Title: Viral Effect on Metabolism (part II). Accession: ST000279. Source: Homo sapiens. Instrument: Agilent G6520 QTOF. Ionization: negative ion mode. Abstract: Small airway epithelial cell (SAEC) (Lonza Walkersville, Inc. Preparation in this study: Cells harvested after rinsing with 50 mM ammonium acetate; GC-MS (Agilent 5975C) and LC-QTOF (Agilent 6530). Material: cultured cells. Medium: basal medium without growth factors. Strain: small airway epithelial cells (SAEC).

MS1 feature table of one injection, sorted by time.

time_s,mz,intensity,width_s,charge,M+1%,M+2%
7,344.994,1.4e3,9,-,-,-
9,228.205,1.9e3,9,-,-,-
9,254.077,1.7e3,8,-,-,-
9,463.183,1.3e3,7,-,-,-
10,297.242,2.6e3,8,-,-,-
10,239.076,2.5e3,6,-,-,-
10,271.226,2.4e3,7,-,-,-
10,227.074,2.3e3,6,-,-,-
10,305.140,2.2e3,7,-,-,-
10,309.173,1.4e3,8,-,-,-
10,257.234,1.4e3,6,-,-,-
10,313.238,1.4e3,10,-,-,-
10,254.220,1.3e3,45,-,-,-
11,504.237,1.9e3,7,-,-,-
11,351.221,1.6e3,6,-,-,-
11,281.137,1.3e3,7,-,-,-
12,365.259,1.6e3,5,-,-,-
13,261.127,1.7e3,79,-,-,-
13,257.048,1.6e3,4,-,-,-
15,156.952,1.5e3,13,-,-,-
18,234.049,1.9e3,14,-,-,-
18,287.099,1.8e3,6,-,-,-
18,195.042,1.4e3,6,-,-,-
18,276.048,1.4e3,6,-,-,-
19,174.960,1.8e3,16,-,-,-
19,272.084,1.2e3,4,-,-,-
20,352.038,2.2e3,83,-,-,-
20,443.085,1.6e3,17,-,-,-
20,287.044,1.5e3,9,-,-,-
21,210.921,1.3e3,15,-,-,-
23,307.014,2.0e3,9,-,-,-
23,269.246,1.9e3,11,-,-,-
23,254.074,1.6e3,17,-,-,-
23,388.135,1.4e3,22,-,-,-
23,208.937,1.3e3,7,-,-,-
25,345.004,1.6e3,11,-,-,-
25,195.048,1.4e3,6,-,-,-
25,494.970,1.2e3,30,-,-,-
26,250.038,1.2e3,13,-,-,-
27,234.052,1.8e3,10,-,-,-
27,430.976,1.6e3,22,-,-,-
27,304.170,1.4e3,21,-,-,-
27,267.031,1.3e3,80,-,-,-
28,307.018,1.9e3,8,-,-,-
28,365.256,1.4e3,9,-,-,-
28,212.073,1.3e3,59,-,-,-
29,233.151,1.3e3,22,-,-,-
31,132.996,2.3e3,13,-,-,-
31,434.284,1.4e3,23,-,-,-
31,446.270,1.3e3,26,-,-,-
32,178.984,1.4e3,32,-,-,-
32,194.986,1.4e3,20,-,-,-
33,312.988,1.8e3,96,-,-,-
33,462.280,1.2e3,7,-,-,-
34,327.017,1.8e3,25,-,-,-
34,443.088,1.7e3,5,-,-,-
35,196.996,2.5e3,31,-,-,-
36,257.046,1.7e3,35,-,-,-
37,418.250,1.8e3,63,-,-,-
38,441.114,1.4e3,37,-,-,-
39,223.029,1.2e3,4,-,-,-
40,222.033,1.7e3,50,-,-,-
40,287.045,1.4e3,16,-,-,-
40,504.237,1.4e3,26,-,-,-
40,564.342,1.3e3,13,-,-,-
40,544.964,1.3e3,36,-,-,-
43,494.971,1.3e3,29,-,-,-
44,461.293,1.7e3,26,-,-,-
44,391.238,1.3e3,10,-,-,-
44,390.248,1.3e3,33,-,-,-
47,341.028,1.9e3,78,-,-,-
49,582.363,1.3e3,77,-,-,-
50,269.247,2.2e3,23,-,-,-
50,352.091,1.6e3,27,-,-,-
50,446.269,1.4e3,47,-,-,-
50,210.918,1.3e3,62,-,-,-
50,185.154,1.3e3,75,-,-,-
50,178.045,1.3e3,24,-,-,-
50,322.210,1.2e3,23,-,-,-
51,417.262,1.2e3,23,-,-,-
52,344.997,1.8e3,33,-,-,-
53,369.102,1.8e3,69,-,-,-
53,307.158,1.3e3,25,-,-,-
54,176.983,1.5e3,19,-,-,-
55,461.287,1.8e3,6,-,-,-
56,459.302,1.4e3,13,-,-,-
56,257.239,1.2e3,27,-,-,-
57,265.028,1.3e3,6,-,-,-
58,327.018,1.9e3,21,-,-,-
58,473.278,1.2e3,8,-,-,-
59,434.278,1.3e3,37,-,-,-
60,277.053,1.5e3,13,-,-,-
60,423.099,1.2e3,35,-,-,-
61,391.234,1.4e3,48,-,-,-
61,430.974,1.4e3,67,-,-,-
61,419.235,1.2e3,30,-,-,-
62,262.075,2.6e3,91,-,-,-
62,276.051,1.3e3,45,-,-,-
63,448.263,2.4e3,45,-,-,-
63,455.127,1.3e3,24,-,-,-
64,366.108,1.4e3,7,-,-,-
64,449.281,1.3e3,43,-,-,-
64,475.292,1.3e3,18,-,-,-
66,269.044,1.9e3,97,-,-,-
66,289.075,1.8e3,81,-,-,-
66,494.969,1.6e3,39,-,-,-
66,275.221,1.3e3,28,-,-,-
67,377.190,1.6e3,39,-,-,-
69,287.046,1.7e3,17,-,-,-
70,289.120,1.7e3,27,-,-,-
70,254.022,1.4e3,33,-,-,-
70,473.275,1.3e3,8,-,-,-
71,178.047,1.6e3,23,-,-,-
71,285.261,1.5e3,47,-,-,-
72,344.999,1.5e3,11,-,-,-
72,301.075,1.3e3,13,-,-,-
73,248.052,2.4e3,22,-,-,-
74,347.013,1.3e3,39,-,-,-
74,309.079,1.2e3,22,-,-,-
75,347.093,1.3e3,7,-,-,-
76,307.017,2.1e3,6,-,-,-
76,405.095,1.4e3,37,-,-,-
76,178.048,1.4e3,5,-,-,-
77,210.071,1.2e3,20,-,-,-
78,234.049,2.1e3,70,-,-,-
78,447.272,1.9e3,38,-,-,-
78,544.966,1.4e3,33,-,-,-
78,316.064,1.3e3,29,-,-,-
78,258.922,1.3e3,88,-,-,-
79,194.987,1.8e3,76,-,-,-
79,372.111,1.5e3,30,-,-,-
79,489.299,1.2e3,11,-,-,-
80,196.999,2.2e3,15,-,-,-
80,156.956,1.3e3,6,-,-,-
81,443.088,1.6e3,59,-,-,-
82,327.016,2.5e3,45,-,-,-
82,248.056,2.0e3,22,-,-,-
82,504.235,1.4e3,30,-,-,-
83,263.102,2.0e3,69,-,-,-
83,276.048,1.6e3,29,-,-,-
83,366.110,1.6e3,18,-,-,-
83,459.307,1.5e3,31,-,-,-
83,272.085,1.3e3,25,-,-,-
83,457.103,1.2e3,47,-,-,-
83,307.157,1.2e3,4,-,-,-
84,157.033,1.4e3,62,-,-,-
86,444.973,1.6e3,50,-,-,-
86,265.031,1.5e3,7,-,-,-
86,210.922,1.2e3,13,-,-,-
88,257.048,1.9e3,44,-,-,-
89,195.048,1.6e3,17,-,-,-
89,276.050,1.6e3,20,-,-,-
90,473.281,1.4e3,18,-,-,-
91,248.052,2.2e3,11,-,-,-
91,289.120,1.7e3,29,-,-,-
91,365.252,1.5e3,6,-,-,-
91,307.160,1.3e3,5,-,-,-
92,352.087,1.5e3,8,-,-,-
92,377.192,1.3e3,12,-,-,-
94,423.102,1.4e3,11,-,-,-
95,236.048,1.2e3,26,-,-,-
96,285.259,1.5e3,19,-,-,-
96,388.814,1.3e3,16,-,-,-
96,623.572,1.3e3,8,1,49,-
97,599.527,1.9e3,7,-,-,-
97,563.550,1.8e3,7,-,-,-
98,117.000,1.6e3,28,-,-,-
98,322.212,1.4e3,40,-,-,-
98,287.044,1.3e3,4,-,-,-
98,326.187,1.3e3,12,-,-,-
98,212.072,1.2e3,34,-,-,-
99,210.918,1.4e3,7,-,-,-
99,307.160,1.4e3,4,-,-,-
99,183.011,1.3e3,4,-,-,-
99,223.026,1.3e3,18,-,-,-
100,291.101,2.6e3,13,-,-,-
100,254.076,2.0e3,72,-,-,-
100,315.250,1.5e3,8,-,-,-
100,341.025,1.4e3,5,-,-,-
101,297.154,2.5e3,38,-,-,-
101,269.245,2.1e3,56,-,-,-
101,268.151,1.4e3,23,-,-,-
101,352.092,1.4e3,7,-,-,-
101,312.173,1.3e3,34,-,-,-
101,352.856,1.2e3,52,-,-,-
102,129.092,1.3e3,47,-,-,-
103,409.198,1.9e3,9,-,-,-
104,775.440,2.6e3,8,1,55,60
104,629.362,2.6e3,10,-,-,-
104,566.325,2.5e3,6,-,-,-
104,606.353,2.4e3,10,-,-,-
104,634.387,2.2e3,13,-,-,-
104,597.371,2.2e3,10,-,-,-
104,929.548,2.2e3,8,-,-,-
104,622.356,2.2e3,4,-,-,-
104,588.340,2.1e3,13,-,-,-
104,679.376,2.0e3,12,-,-,-
104,873.518,2.0e3,5,-,-,-
104,712.423,1.9e3,6,-,-,-
104,809.453,1.8e3,7,-,-,-
104,795.446,1.8e3,4,-,-,-
104,739.414,1.8e3,9,-,-,-
104,611.348,1.7e3,18,-,-,-
104,604.340,1.7e3,9,-,-,-
104,765.431,1.7e3,8,-,-,-
104,510.292,1.7e3,10,-,-,-
104,801.452,1.6e3,7,-,-,-
104,758.431,1.6e3,8,-,-,-
104,630.356,1.6e3,6,-,-,-
104,667.377,1.5e3,6,-,-,-
104,680.385,1.5e3,12,-,-,-
104,455.264,1.5e3,9,-,-,-
104,738.434,1.5e3,4,-,-,-
104,785.421,1.4e3,6,-,-,-
104,612.341,1.3e3,6,-,-,-
105,530.295,2.6e3,4,-,-,-
105,782.468,2.6e3,8,-,-,-
105,651.401,2.5e3,13,-,-,-
105,429.265,2.5e3,13,-,-,-
105,593.341,2.5e3,20,-,-,-
105,783.451,2.5e3,7,-,-,-
105,626.388,2.4e3,9,-,-,-
105,619.353,2.3e3,8,-,-,-
105,689.377,2.3e3,9,-,-,-
105,306.154,2.2e3,10,-,-,-
105,618.353,2.2e3,9,-,-,-
105,375.196,2.2e3,11,-,-,-
105,456.265,2.1e3,5,-,-,-
105,620.334,2.1e3,7,-,-,-
105,691.368,2.1e3,12,1,53,-
105,688.389,2.0e3,9,-,-,-
105,405.224,2.0e3,19,-,-,-
105,454.246,2.0e3,6,-,-,-
105,507.305,2.0e3,12,-,-,-
105,555.312,1.9e3,7,-,-,-
105,443.271,1.8e3,7,-,-,-
105,512.294,1.8e3,5,-,-,-
105,452.245,1.8e3,10,-,-,-
105,561.319,1.6e3,16,-,-,-
105,442.267,1.6e3,6,-,-,-
105,335.163,1.6e3,8,-,-,-
105,546.310,1.5e3,15,-,-,-
105,668.395,1.4e3,8,-,-,-
105,245.099,1.4e3,6,-,-,-
105,646.355,1.3e3,10,-,-,-
105,403.224,1.3e3,6,-,-,-
105,586.327,1.3e3,10,-,-,-
105,730.423,1.3e3,4,-,-,-
105,673.382,1.3e3,12,-,-,-
105,329.232,1.2e3,22,-,-,-
106,458.273,2.5e3,8,-,-,-
106,383.123,2.4e3,54,-,-,-
106,397.144,2.4e3,5,-,-,-
106,496.277,2.1e3,17,-,-,-
106,469.269,2.0e3,17,-,-,-
106,627.374,2.0e3,7,-,-,-
106,639.354,1.9e3,8,-,-,-
106,234.053,1.9e3,11,-,-,-
106,645.356,1.8e3,11,-,-,-
106,373.226,1.7e3,10,-,-,-
106,706.393,1.7e3,16,-,-,-
106,400.241,1.6e3,18,-,-,-
106,483.288,1.5e3,12,-,-,-
106,559.301,1.5e3,9,-,-,-
106,687.382,1.5e3,7,-,-,-
106,350.115,1.5e3,8,-,-,-
106,567.314,1.4e3,6,-,-,-
106,287.050,1.4e3,12,-,-,-
107,436.273,2.4e3,6,-,-,-
107,369.105,2.2e3,25,-,-,-
107,431.185,2.2e3,6,-,-,-
107,541.300,2.0e3,8,-,-,-
107,352.097,2.0e3,10,-,-,-
107,145.034,1.7e3,66,-,-,-
107,332.166,1.7e3,8,-,-,-
107,655.386,1.6e3,14,-,-,-
107,644.366,1.5e3,10,-,-,-
107,455.126,1.5e3,14,-,-,-
107,585.336,1.4e3,16,-,-,-
107,415.169,1.3e3,11,-,-,-
107,347.095,1.3e3,5,-,-,-
108,248.057,2.3e3,7,-,-,-
108,498.275,2.1e3,7,-,-,-
108,130.998,2.0e3,7,-,-,-
108,627.367,1.8e3,13,-,-,-
108,235.114,1.8e3,15,-,-,-
108,325.194,1.8e3,11,-,-,-
108,195.043,1.8e3,8,-,-,-
108,276.053,1.5e3,20,-,-,-
108,523.294,1.5e3,6,-,-,-
108,273.240,1.4e3,5,-,-,-
108,560.310,1.4e3,7,-,-,-
108,178.048,1.3e3,33,-,-,-
108,441.115,1.3e3,34,-,-,-
108,341.031,1.3e3,19,-,-,-
108,309.084,1.3e3,6,-,-,-
108,345.007,1.2e3,5,-,-,-
109,530.307,2.4e3,4,-,-,-
109,485.283,2.2e3,20,-,-,-
109,456.260,2.2e3,14,-,-,-
109,649.349,1.8e3,7,-,-,-
109,305.166,1.6e3,14,-,-,-
109,312.992,1.6e3,9,-,-,-
109,360.147,1.5e3,7,-,-,-
109,467.300,1.4e3,13,-,-,-
109,269.048,1.3e3,6,-,-,-
109,707.379,1.3e3,8,-,-,-
109,235.005,1.2e3,6,-,-,-
110,254.027,2.4e3,12,-,-,-
110,217.006,2.3e3,13,-,-,-
110,301.237,2.2e3,15,-,-,-
110,330.988,2.1e3,12,-,-,-
110,544.312,1.9e3,17,-,-,-
110,315.245,1.9e3,9,-,-,-
110,277.057,1.9e3,15,-,-,-
110,204.915,1.7e3,7,-,-,-
110,653.377,1.7e3,15,-,-,-
110,217.104,1.6e3,14,-,-,-
110,116.999,1.5e3,19,-,-,-
111,297.203,2.2e3,8,-,-,-
111,359.203,2.0e3,8,-,-,-
111,291.215,1.5e3,14,-,-,-
111,244.180,1.2e3,8,-,-,-
112,664.345,2.5e3,8,-,-,-
112,323.201,2.2e3,17,-,-,-
112,315.240,2.1e3,7,-,-,-
112,138.943,2.1e3,25,-,-,-
112,573.319,1.3e3,9,-,-,-
113,540.317,2.5e3,12,-,-,-
113,431.267,1.9e3,11,-,-,-
113,512.307,1.9e3,10,-,-,-
113,541.312,1.7e3,4,-,-,-
113,623.354,1.6e3,14,-,-,-
113,441.290,1.4e3,13,-,-,-
113,642.406,1.2e3,10,-,-,-
113,329.238,1.2e3,10,-,-,-
114,556.332,2.2e3,11,-,-,-
114,504.306,2.2e3,6,-,-,-
114,532.322,2.0e3,4,-,-,-
114,558.323,1.6e3,20,-,-,-
114,555.325,1.6e3,11,-,-,-
114,481.310,1.5e3,10,-,-,-
114,678.396,1.5e3,16,-,-,-
114,527.300,1.4e3,10,-,-,-
114,528.311,1.3e3,12,-,-,-
115,531.303,2.5e3,10,-,-,-
115,625.402,2.5e3,10,-,-,-
115,451.309,2.3e3,8,-,-,-
115,430.248,2.2e3,12,-,-,-
115,468.266,1.9e3,15,-,-,-
115,351.224,1.7e3,12,-,-,-
115,560.324,1.4e3,6,-,-,-
115,547.310,1.3e3,10,-,-,-
115,421.269,1.3e3,9,-,-,-
115,546.325,1.2e3,6,-,-,-
116,446.260,2.6e3,5,-,-,-
116,518.301,2.2e3,21,-,-,-
116,493.316,2.1e3,10,-,-,-
116,533.299,1.5e3,11,-,-,-
116,305.268,1.3e3,12,-,-,-
117,259.226,2.1e3,18,-,-,-
117,278.154,1.9e3,15,-,-,-
117,485.290,1.8e3,9,-,-,-
117,601.358,1.8e3,15,-,-,-
117,649.358,1.8e3,10,-,-,-
117,345.233,1.3e3,8,-,-,-
117,294.179,1.3e3,9,-,-,-
117,178.985,1.2e3,19,-,-,-
118,315.251,2.3e3,21,-,-,-
118,348.324,2.0e3,11,-,-,-
118,639.333,1.7e3,9,-,-,-
118,369.274,1.5e3,11,-,-,-
118,590.362,1.2e3,4,-,-,-
119,595.541,2.0e3,12,-,-,-
119,402.312,2.0e3,5,-,-,-
119,651.603,2.0e3,14,1,50,-
119,352.320,1.5e3,10,-,-,-
119,316.279,1.4e3,8,-,-,-
119,302.266,1.3e3,8,-,-,-
119,305.264,1.3e3,9,-,-,-
120,350.306,2.4e3,19,-,-,-
120,310.306,1.3e3,9,-,-,-
121,428.348,1.8e3,10,-,-,-
121,388.815,1.6e3,450,-,-,-
122,654.577,2.2e3,12,-,-,-
122,598.514,2.1e3,13,-,-,-
122,299.062,1.4e3,15,-,-,-
123,498.961,1.6e3,12,-,-,-
123,829.704,1.5e3,9,1,58,-
123,548.928,1.2e3,9,-,-,-
124,171.104,2.2e3,11,-,-,-
124,200.991,1.4e3,11,-,-,-
124,515.286,1.3e3,9,-,-,-
125,261.124,2.0e3,6,-,-,-
125,448.264,1.4e3,5,-,-,-
125,514.966,1.4e3,13,-,-,-
126,213.185,1.7e3,6,-,-,-
126,512.971,1.6e3,13,-,-,-
126,465.004,1.3e3,7,-,-,-
126,500.956,1.3e3,11,-,-,-
